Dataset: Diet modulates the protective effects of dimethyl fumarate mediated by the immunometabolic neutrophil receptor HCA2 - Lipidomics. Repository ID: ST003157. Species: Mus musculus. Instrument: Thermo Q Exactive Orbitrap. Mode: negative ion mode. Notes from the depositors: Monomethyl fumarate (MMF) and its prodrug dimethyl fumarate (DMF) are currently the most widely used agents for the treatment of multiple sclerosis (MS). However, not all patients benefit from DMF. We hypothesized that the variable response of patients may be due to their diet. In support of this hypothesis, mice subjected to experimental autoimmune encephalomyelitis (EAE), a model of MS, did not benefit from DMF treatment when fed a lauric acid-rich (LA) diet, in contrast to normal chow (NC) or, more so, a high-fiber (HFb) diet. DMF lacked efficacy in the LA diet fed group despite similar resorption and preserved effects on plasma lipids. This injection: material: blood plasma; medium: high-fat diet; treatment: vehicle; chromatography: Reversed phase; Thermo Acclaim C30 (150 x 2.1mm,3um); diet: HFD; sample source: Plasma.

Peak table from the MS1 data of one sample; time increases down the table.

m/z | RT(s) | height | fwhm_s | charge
623.202 | 348 | 1.4e5 | 8 | -
861.469 | 348 | 1.4e5 | 8 | 1
760.521 | 348 | 1.3e5 | 10 | 1
1065.432 | 348 | 1.3e5 | 8 | 1
459.328 | 348 | 1.0e5 | 20 | 1
1031.749 | 348 | 9.4e4 | 8 | -
487.227 | 348 | 8.9e4 | 11 | -
991.428 | 348 | 8.8e4 | 7 | -
1011.462 | 348 | 8.3e4 | 7 | -
578.870 | 348 | 8.2e4 | 15 | -
615.946 | 348 | 7.9e4 | 10 | -
773.194 | 348 | 7.5e4 | 7 | -
905.522 | 348 | 7.0e4 | 8 | -
572.437 | 348 | 6.5e4 | 10 | -
353.201 | 348 | 6.4e4 | 8 | -
1371.687 | 348 | 6.3e4 | 8 | -
342.000 | 348 | 6.2e4 | 17 | -
577.485 | 348 | 6.0e4 | 47 | -
466.938 | 348 | 5.2e4 | 22 | -
1542.967 | 348 | 5.1e4 | 8 | -
309.174 | 348 | 5.0e4 | 8 | -
536.885 | 348 | 4.2e4 | 20 | -
497.139 | 348 | 4.1e4 | 24 | -
854.402 | 348 | 4.0e4 | 16 | -
429.151 | 348 | 3.9e4 | 22 | -
409.312 | 351 | 8.2e5 | 11 | 1
283.264 | 351 | 4.7e5 | 8 | 1
351.252 | 351 | 3.1e5 | 8 | 1
717.520 | 351 | 3.0e5 | 12 | 1
325.184 | 351 | 2.9e5 | 10 | -
1342.750 | 351 | 2.6e5 | 9 | 1
589.519 | 351 | 2.4e5 | 8 | 1
361.164 | 351 | 2.3e5 | 15 | 1
666.454 | 351 | 2.2e5 | 8 | -
590.420 | 351 | 2.1e5 | 11 | 1
929.457 | 351 | 2.0e5 | 8 | -
590.447 | 351 | 1.8e5 | 23 | 1
691.191 | 351 | 1.7e5 | 8 | -
667.459 | 351 | 1.7e5 | 8 | -
793.482 | 351 | 1.7e5 | 8 | 1
339.200 | 351 | 1.6e5 | 10 | -
311.169 | 351 | 1.6e5 | 8 | 1
368.242 | 351 | 1.4e5 | 10 | 1
657.500 | 351 | 1.4e5 | 10 | 1
759.178 | 351 | 1.3e5 | 8 | -
575.470 | 351 | 1.3e5 | 62 | -
1167.724 | 351 | 1.2e5 | 8 | -
1235.708 | 351 | 1.2e5 | 8 | -
827.166 | 351 | 1.2e5 | 8 | -
725.493 | 351 | 1.2e5 | 8 | -
452.923 | 351 | 1.2e5 | 13 | -
555.215 | 351 | 1.0e5 | 10 | -
378.154 | 351 | 1.0e5 | 13 | 1
534.927 | 351 | 9.8e4 | 20 | -
602.915 | 351 | 9.0e4 | 26 | -
300.005 | 351 | 8.2e4 | 13 | -
617.434 | 351 | 8.0e4 | 6 | -
718.428 | 351 | 7.8e4 | 20 | -
665.378 | 351 | 7.0e4 | 8 | -
419.240 | 351 | 6.7e4 | 8 | -
785.508 | 351 | 6.4e4 | 6 | -
265.148 | 351 | 6.1e4 | 6 | -
677.436 | 351 | 5.8e4 | 6 | -
683.933 | 351 | 5.2e4 | 29 | -
841.181 | 351 | 4.4e4 | 8 | -
528.910 | 351 | 4.3e4 | 16 | -
451.380 | 351 | 4.3e4 | 43 | -
479.357 | 351 | 3.9e4 | 11 | -
650.441 | 353 | 1.9e5 | 12 | 1
881.521 | 353 | 9.7e4 | 10 | 1
670.902 | 353 | 7.1e4 | 105 | -
895.154 | 353 | 5.9e4 | 11 | -
510.882 | 353 | 5.3e4 | 24 | -
860.568 | 353 | 5.1e4 | 30 | 1
646.858 | 353 | 4.4e4 | 111 | -
853.495 | 353 | 3.9e4 | 8 | -
692.414 | 354 | 1.1e5 | 12 | 1
760.402 | 354 | 8.0e4 | 10 | -
971.628 | 354 | 7.4e4 | 8 | 1
964.365 | 354 | 6.2e4 | 12 | -
632.925 | 354 | 4.4e4 | 108 | -
339.327 | 354 | 4.3e4 | 29 | -
624.426 | 357 | 6.6e5 | 12 | 1
564.405 | 357 | 5.7e5 | 12 | 1
1100.339 | 357 | 4.1e4 | 10 | -
593.407 | 358 | 5.3e4 | 8 | -
901.548 | 358 | 3.8e4 | 10 | 1
1368.767 | 363 | 1.2e5 | 13 | 1
490.358 | 364 | 8.6e4 | 8 | 1
536.390 | 364 | 5.7e4 | 13 | 1
640.369 | 366 | 7.2e5 | 11 | 1
655.423 | 366 | 1.7e5 | 11 | 1
1253.775 | 366 | 4.8e4 | 7 | 1
590.447 | 367 | 2.0e5 | 9 | 1
573.454 | 367 | 1.9e5 | 14 | 1
560.436 | 367 | 1.7e5 | 9 | 1
461.364 | 367 | 6.6e4 | 10 | 1
595.436 | 367 | 6.0e4 | 14 | 1
866.558 | 367 | 3.9e4 | 18 | 1
842.557 | 369 | 1.7e5 | 12 | 1
796.552 | 369 | 5.3e4 | 58 | -
743.537 | 369 | 3.9e4 | 26 | 1
780.547 | 370 | 2.4e5 | 11 | 1
848.535 | 370 | 4.1e4 | 9 | -
746.500 | 372 | 1.1e5 | 13 | 1
820.572 | 373 | 4.5e4 | 15 | 1
479.357 | 373 | 3.9e4 | 21 | -
705.521 | 375 | 1.2e5 | 11 | 1
604.463 | 376 | 3.9e5 | 10 | 1
645.499 | 376 | 6.2e4 | 13 | 1
1339.706 | 376 | 5.5e4 | 9 | 1
762.509 | 378 | 1.7e5 | 12 | 1
818.557 | 378 | 7.6e4 | 21 | -
704.533 | 381 | 7.7e4 | 12 | -
1534.850 | 382 | 1.9e5 | 10 | 1
769.552 | 382 | 9.3e4 | 12 | 1
750.538 | 382 | 5.1e4 | 9 | 1
1602.840 | 382 | 4.3e4 | 8 | 1
779.474 | 382 | 4.1e4 | 8 | -
1119.716 | 383 | 3.0e5 | 9 | 1
911.463 | 383 | 5.2e4 | 11 | 2
1356.766 | 385 | 3.1e5 | 11 | 1
817.505 | 385 | 1.7e5 | 12 | 1
1234.742 | 385 | 7.6e4 | 11 | 1
1424.754 | 385 | 6.2e4 | 9 | 1
903.466 | 385 | 4.7e4 | 11 | 2
735.531 | 387 | 1.2e5 | 12 | 1
637.433 | 387 | 9.9e4 | 11 | -
616.463 | 387 | 9.5e4 | 11 | 1
1470.811 | 387 | 7.8e4 | 11 | 1
675.509 | 387 | 6.4e4 | 11 | 1
1133.695 | 387 | 4.2e4 | 8 | 1
782.499 | 387 | 4.2e4 | 12 | 1
738.510 | 389 | 2.7e5 | 11 | 1
829.490 | 389 | 9.6e4 | 11 | -
876.482 | 389 | 6.0e4 | 9 | 1
1323.711 | 389 | 4.1e4 | 11 | 1
819.560 | 389 | 4.0e4 | 23 | -
854.499 | 390 | 2.3e5 | 11 | -
925.524 | 390 | 1.6e5 | 15 | 1
1388.792 | 390 | 1.3e5 | 9 | 1
531.443 | 390 | 1.2e5 | 24 | 1
642.440 | 390 | 1.2e5 | 8 | 1
553.425 | 390 | 6.1e4 | 19 | 1
778.415 | 390 | 6.0e4 | 11 | -
846.403 | 390 | 5.0e4 | 11 | 1
710.428 | 390 | 4.4e4 | 11 | 1
947.505 | 390 | 4.0e4 | 14 | 1
659.430 | 390 | 4.0e4 | 11 | -
914.390 | 392 | 4.8e4 | 9 | -
857.518 | 393 | 1.2e5 | 18 | 1
636.463 | 393 | 4.7e4 | 15 | -
724.874 | 396 | 7.6e4 | 66 | 1
793.504 | 397 | 2.3e5 | 15 | 1
638.442 | 397 | 1.3e5 | 13 | 1
805.489 | 397 | 1.0e5 | 10 | 1
578.420 | 397 | 9.1e4 | 14 | 1
830.638 | 397 | 6.1e4 | 9 | 1
761.547 | 399 | 3.1e5 | 11 | 1
474.363 | 399 | 1.2e5 | 9 | 1
905.521 | 399 | 1.2e5 | 10 | 1
701.525 | 399 | 9.2e4 | 11 | 1
829.534 | 399 | 7.3e4 | 10 | 1
872.547 | 399 | 6.5e4 | 13 | 1
792.862 | 399 | 4.3e4 | 66 | -
897.522 | 400 | 4.2e4 | 11 | -
618.478 | 402 | 4.9e5 | 10 | 1
520.378 | 402 | 5.3e4 | 12 | 1
1305.754 | 403 | 1.8e5 | 11 | 1
1259.749 | 403 | 7.4e4 | 11 | 1
1373.741 | 403 | 7.0e4 | 9 | 1
846.531 | 403 | 6.2e4 | 15 | 1
610.446 | 403 | 5.8e4 | 12 | 1
550.425 | 403 | 5.4e4 | 19 | 1
1444.799 | 404 | 4.8e4 | 12 | 1
738.890 | 404 | 4.5e4 | 69 | -
529.427 | 406 | 3.4e5 | 19 | 1
551.409 | 406 | 1.4e5 | 18 | 1
772.514 | 406 | 9.4e4 | 20 | -
901.546 | 406 | 7.6e4 | 16 | 1
830.499 | 407 | 5.5e5 | 11 | 1
920.469 | 407 | 9.2e4 | 11 | 1
988.456 | 407 | 8.4e4 | 13 | 1
852.481 | 409 | 1.3e5 | 11 | 1
1056.444 | 409 | 5.0e4 | 11 | 1
523.364 | 409 | 4.2e4 | 9 | -
769.503 | 411 | 2.1e5 | 12 | 1
621.438 | 411 | 9.5e4 | 9 | 1
868.572 | 411 | 7.5e4 | 29 | 1
899.492 | 411 | 3.9e4 | 15 | -
1719.918 | 411 | 3.9e4 | 9 | -
522.393 | 412 | 1.1e5 | 11 | 1
815.629 | 412 | 1.0e5 | 12 | 1
846.588 | 412 | 8.6e4 | 13 | 1
1073.486 | 412 | 6.0e4 | 11 | -
868.516 | 412 | 5.3e4 | 13 | -
1458.812 | 412 | 5.3e4 | 9 | 1
855.509 | 415 | 4.9e5 | 15 | 1
923.498 | 415 | 4.2e5 | 11 | 1
991.485 | 415 | 2.7e5 | 13 | 1
